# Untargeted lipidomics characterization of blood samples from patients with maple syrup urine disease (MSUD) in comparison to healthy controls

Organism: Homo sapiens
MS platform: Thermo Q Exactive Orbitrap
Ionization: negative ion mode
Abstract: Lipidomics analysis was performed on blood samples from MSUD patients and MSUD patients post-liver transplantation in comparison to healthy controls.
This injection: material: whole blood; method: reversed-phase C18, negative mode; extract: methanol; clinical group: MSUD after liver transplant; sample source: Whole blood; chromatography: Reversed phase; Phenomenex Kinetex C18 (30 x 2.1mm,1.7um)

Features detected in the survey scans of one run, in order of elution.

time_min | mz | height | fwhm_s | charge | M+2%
1.41 | 307.1587 | 1.1e4 | 3 | - | -
1.41 | 188.0921 | 6.6e3 | 10 | - | -
1.41 | 153.0546 | 6.0e3 | 10 | - | -
1.41 | 249.1496 | 5.9e3 | 5 | - | -
1.41 | 177.0912 | 5.4e3 | 5 | - | -
1.41 | 147.0440 | 5.0e3 | 4 | - | -
1.42 | 303.1452 | 6.2e3 | 13 | - | -
1.42 | 246.9812 | 8.7e3 | 46 | - | -
1.42 | 174.0011 | 7.9e3 | 44 | - | -
1.43 | 293.2125 | 5.5e4 | 9 | - | -
1.43 | 431.3168 | 1.1e4 | 4 | - | -
1.43 | 512.9603 | 1.0e4 | 2 | - | -
1.43 | 177.9674 | 7.4e3 | 43 | - | -
1.43 | 251.2018 | 6.1e3 | 3 | - | -
1.43 | 178.0501 | 5.5e3 | 7 | - | -
1.44 | 328.2366 | 9.0e3 | 46 | - | -
1.44 | 540.2735 | 8.0e3 | 5 | - | -
1.44 | 137.0262 | 5.8e3 | 6 | - | -
1.44 | 476.2785 | 5.2e3 | 4 | - | -
1.44 | 220.1090 | 5.2e3 | 3 | - | -
1.44 | 200.0923 | 4.7e3 | 4 | - | -
1.45 | 295.2279 | 1.8e5 | 6 | 1 | -
1.45 | 429.3009 | 3.4e4 | 3 | 1 | -
1.45 | 516.2732 | 1.8e4 | 4 | - | -
1.45 | 258.1792 | 9.6e3 | 28 | - | -
1.45 | 271.9406 | 9.3e3 | 44 | - | -
1.45 | 289.1295 | 6.6e3 | 4 | - | -
1.45 | 377.9860 | 6.2e3 | 5 | - | -
1.45 | 148.0757 | 5.3e3 | 4 | - | -
1.46 | 238.9687 | 2.7e4 | 96 | - | -
1.46 | 653.5365 | 6.6e3 | 5 | - | -
1.46 | 329.1609 | 6.3e3 | 9 | - | -
1.47 | 421.1556 | 9.0e4 | 4 | 1 | 32
1.47 | 448.1745 | 8.7e4 | 4 | 1 | -
1.47 | 431.1841 | 8.2e4 | 4 | - | -
1.47 | 385.1788 | 3.4e4 | 3 | - | -
1.47 | 355.1681 | 2.8e4 | 4 | - | -
1.47 | 485.1043 | 1.6e4 | 3 | - | -
1.47 | 361.0110 | 6.8e3 | 11 | - | -
1.47 | 293.1761 | 6.2e3 | 6 | - | -
1.48 | 525.6656 | 3.7e4 | 2 | - | -
1.48 | 317.2123 | 1.7e4 | 4 | - | -
1.48 | 320.2315 | 1.2e4 | 3 | - | -
1.48 | 294.2156 | 1.1e4 | 11 | - | -
1.48 | 526.1668 | 1.1e4 | 2 | - | -
1.48 | 241.0564 | 8.3e3 | 32 | - | -
1.48 | 245.1396 | 7.4e3 | 13 | - | -
1.49 | 207.1022 | 5.6e3 | 7 | - | -
1.49 | 309.1534 | 1.5e4 | 19 | - | -
1.49 | 542.2529 | 1.2e4 | 2 | - | -
1.49 | 240.0589 | 1.1e4 | 24 | - | -
1.49 | 360.1932 | 9.7e3 | 3 | - | -
1.49 | 371.2441 | 8.1e3 | 19 | - | -
1.49 | 482.2548 | 7.3e3 | 10 | - | -
1.49 | 185.1006 | 6.4e3 | 6 | - | -
1.49 | 157.9932 | 6.2e3 | 2 | - | -
1.50 | 432.1929 | 5.2e4 | 3 | 1 | -
1.50 | 255.2468 | 1.1e4 | 6 | - | -
1.50 | 182.9205 | 9.5e3 | 60 | - | -
1.50 | 316.8903 | 7.6e3 | 28 | - | -
1.50 | 165.0547 | 6.9e3 | 9 | - | -
1.50 | 283.2806 | 5.0e3 | 3 | - | -
1.50 | 382.1308 | 5.0e3 | 3 | - | -
1.51 | 379.1564 | 1.3e4 | 5 | - | -
1.51 | 513.6653 | 1.1e4 | 4 | - | -
1.51 | 171.0140 | 7.3e3 | 11 | - | -
1.51 | 275.1506 | 5.7e3 | 10 | - | -
1.51 | 255.2151 | 4.5e3 | 3 | - | -
1.52 | 223.1700 | 1.8e4 | 4 | - | -
1.52 | 337.1331 | 1.1e4 | 3 | - | -
1.52 | 513.1222 | 9.9e3 | 5 | - | -
1.52 | 231.1242 | 6.6e3 | 5 | - | -
1.52 | 346.9935 | 6.3e3 | 10 | - | -
1.52 | 413.1972 | 1.7e5 | 4 | 1 | 4
1.52 | 459.2029 | 4.8e4 | 7 | 1 | -
1.52 | 343.2281 | 2.3e4 | 4 | - | -
1.52 | 494.2893 | 1.9e4 | 4 | - | -
1.52 | 542.2887 | 7.4e3 | 6 | - | -
1.52 | 179.0705 | 6.4e3 | 10 | - | -
1.52 | 551.0324 | 5.9e3 | 7 | - | -
1.52 | 238.0932 | 5.1e3 | 5 | - | -
1.53 | 236.9769 | 3.2e4 | 93 | - | -
1.53 | 235.9786 | 3.0e4 | 106 | - | -
1.53 | 598.3732 | 1.1e4 | 2 | - | -
1.53 | 540.2733 | 6.8e3 | 3 | - | -
1.53 | 161.0810 | 6.2e3 | 7 | - | -
1.53 | 376.9876 | 5.4e3 | 4 | - | -
1.54 | 285.2438 | 6.2e3 | 8 | - | -
1.54 | 209.0928 | 6.1e3 | 7 | - | -
1.54 | 201.0613 | 1.3e4 | 72 | - | -
1.54 | 316.9790 | 1.2e4 | 78 | - | -
1.54 | 339.3269 | 5.7e3 | 23 | - | -
1.55 | 313.1561 | 2.0e4 | 3 | - | -
1.55 | 211.1699 | 1.3e4 | 11 | - | -
1.55 | 255.1602 | 7.0e3 | 19 | - | -
1.55 | 156.1019 | 6.3e3 | 7 | - | -
1.55 | 486.8981 | 5.2e3 | 4 | - | -
1.56 | 507.3205 | 1.7e4 | 2 | - | -
1.56 | 492.2731 | 7.8e3 | 2 | - | -
1.56 | 158.0894 | 6.1e3 | 2 | - | -
1.56 | 178.0502 | 5.8e3 | 3 | - | -
1.56 | 367.3584 | 5.2e3 | 4 | - | -
1.57 | 364.2262 | 3.1e4 | 3 | - | -
1.57 | 157.0346 | 1.9e4 | 122 | - | -
1.57 | 371.0662 | 9.3e3 | 3 | - | -
1.57 | 287.1504 | 9.0e3 | 33 | - | -
1.57 | 281.2419 | 7.5e3 | 3 | - | -
1.57 | 301.1294 | 7.1e3 | 20 | - | -
1.57 | 319.2280 | 1.3e5 | 4 | 1 | -
1.57 | 232.9752 | 1.3e4 | 76 | - | -
1.57 | 563.0160 | 1.3e4 | 2 | - | -
1.57 | 450.1775 | 6.0e3 | 9 | - | -
1.57 | 248.5818 | 5.1e3 | 4 | - | -
1.57 | 207.1386 | 5.1e3 | 3 | - | -
1.59 | 299.0061 | 8.1e3 | 16 | - | -
1.59 | 385.2599 | 6.5e3 | 3 | - | -
1.60 | 277.1844 | 6.1e4 | 16 | 1 | -
1.60 | 1447.0646 | 1.5e4 | 3 | - | -
1.60 | 141.0545 | 6.2e3 | 3 | - | -
1.61 | 1447.2306 | 2.8e4 | 3 | - | -
1.61 | 1447.3966 | 1.6e4 | 3 | - | -
1.61 | 1240.3348 | 1.4e4 | 4 | - | -
1.61 | 1425.8862 | 1.1e4 | 2 | - | -
1.61 | 289.1295 | 7.9e3 | 8 | - | -
1.61 | 271.1554 | 4.8e3 | 4 | - | -
1.62 | 236.9712 | 1.6e5 | 127 | - | -
1.62 | 281.1735 | 3.5e4 | 3 | - | -
1.62 | 1240.6256 | 1.5e4 | 3 | - | -
1.62 | 257.2123 | 1.4e4 | 7 | - | -
1.62 | 255.2452 | 1.1e4 | 10 | - | -
1.62 | 341.2699 | 1.0e4 | 19 | - | -
1.62 | 253.1808 | 6.1e3 | 5 | - | -
1.62 | 160.8917 | 5.9e3 | 4 | - | -
1.62 | 285.1347 | 4.6e3 | 5 | - | -
1.62 | 623.1648 | 9.8e4 | 3 | 1 | 53
1.62 | 627.1609 | 3.4e4 | 3 | 1 | -
1.62 | 285.2073 | 1.3e4 | 45 | - | -
1.62 | 526.6736 | 9.9e3 | 2 | - | -
1.62 | 810.5297 | 9.0e3 | 6 | - | -
1.62 | 432.8678 | 7.7e3 | 5 | - | -
1.62 | 316.9075 | 7.4e3 | 10 | - | -
1.62 | 331.1764 | 6.2e3 | 3 | - | -
1.62 | 153.0546 | 5.5e3 | 4 | - | -
1.62 | 317.1608 | 5.4e3 | 4 | - | -
1.63 | 309.1744 | 1.1e5 | 6 | 1 | -
1.63 | 1238.3330 | 1.1e4 | 3 | 1 | -
1.63 | 490.8922 | 9.4e3 | 13 | - | -
1.63 | 283.2479 | 7.0e3 | 28 | - | -
1.63 | 140.0341 | 6.3e3 | 8 | - | -
1.64 | 516.2733 | 1.5e4 | 4 | - | -
1.64 | 1241.3353 | 6.6e3 | 4 | - | -
1.65 | 283.2283 | 2.1e4 | 22 | - | -
1.65 | 488.8950 | 1.1e4 | 6 | - | -
1.65 | 913.4257 | 9.8e3 | 2 | - | -
1.65 | 239.9126 | 7.9e3 | 2 | - | -
1.65 | 428.8736 | 2.7e4 | 8 | - | -
1.65 | 426.8768 | 1.4e4 | 14 | - | -
1.65 | 465.2858 | 1.2e4 | 3 | - | -
1.65 | 318.9049 | 1.1e4 | 4 | - | -
1.65 | 202.1078 | 8.0e3 | 15 | - | -
1.65 | 193.0976 | 6.5e3 | 6 | - | -
1.65 | 255.1602 | 5.8e3 | 3 | - | -
1.66 | 313.0787 | 1.4e5 | 5 | - | -
1.66 | 279.1636 | 5.2e4 | 4 | 1 | -
1.66 | 479.2836 | 3.0e4 | 3 | 1 | -
1.66 | 314.0779 | 2.8e4 | 5 | - | -
1.66 | 315.0753 | 1.7e4 | 4 | - | -
1.66 | 430.8709 | 1.6e4 | 9 | - | -
1.66 | 239.1651 | 8.8e3 | 30 | - | -
1.66 | 177.9674 | 6.3e3 | 2 | - | -
1.67 | 492.2195 | 2.7e4 | 4 | 2 | -
1.67 | 485.2116 | 1.7e4 | 3 | 2 | -
1.67 | 317.2121 | 1.0e4 | 3 | - | -
1.67 | 283.1192 | 9.0e3 | 6 | - | -
1.67 | 179.0704 | 7.9e3 | 7 | - | -
1.67 | 197.1290 | 7.6e3 | 5 | - | -
1.67 | 185.0923 | 7.3e3 | 4 | - | -
1.67 | 166.0976 | 6.7e3 | 4 | - | -
1.67 | 485.0032 | 5.9e3 | 2 | - | -
1.67 | 283.2806 | 5.7e3 | 6 | - | -
1.67 | 323.1687 | 2.5e4 | 13 | - | -
1.67 | 367.2132 | 1.7e4 | 4 | - | -
1.67 | 345.2436 | 1.6e4 | 5 | - | -
1.67 | 130.0577 | 1.5e4 | 67 | - | -
1.67 | 170.0813 | 8.4e3 | 6 | - | -
1.67 | 361.0107 | 7.8e3 | 19 | - | -
1.68 | 568.2684 | 1.3e5 | 3 | 1 | -
1.68 | 174.9331 | 1.8e4 | 36 | - | -
1.68 | 271.1918 | 7.1e3 | 18 | - | -
1.68 | 283.1552 | 7.0e3 | 14 | - | -
1.68 | 174.0551 | 6.7e3 | 8 | - | -
1.68 | 285.2437 | 6.5e3 | 6 | - | -
1.69 | 393.1720 | 4.4e4 | 5 | 1 | -
1.69 | 365.2698 | 3.6e4 | 4 | - | -
1.69 | 520.2680 | 3.4e4 | 3 | - | -
1.69 | 478.2942 | 2.7e4 | 3 | - | -
1.69 | 162.0615 | 2.3e4 | 6 | - | -
1.69 | 602.1624 | 1.3e4 | 7 | - | -
1.69 | 409.1456 | 1.0e4 | 4 | - | -
1.69 | 453.1803 | 8.8e3 | 6 | - | -
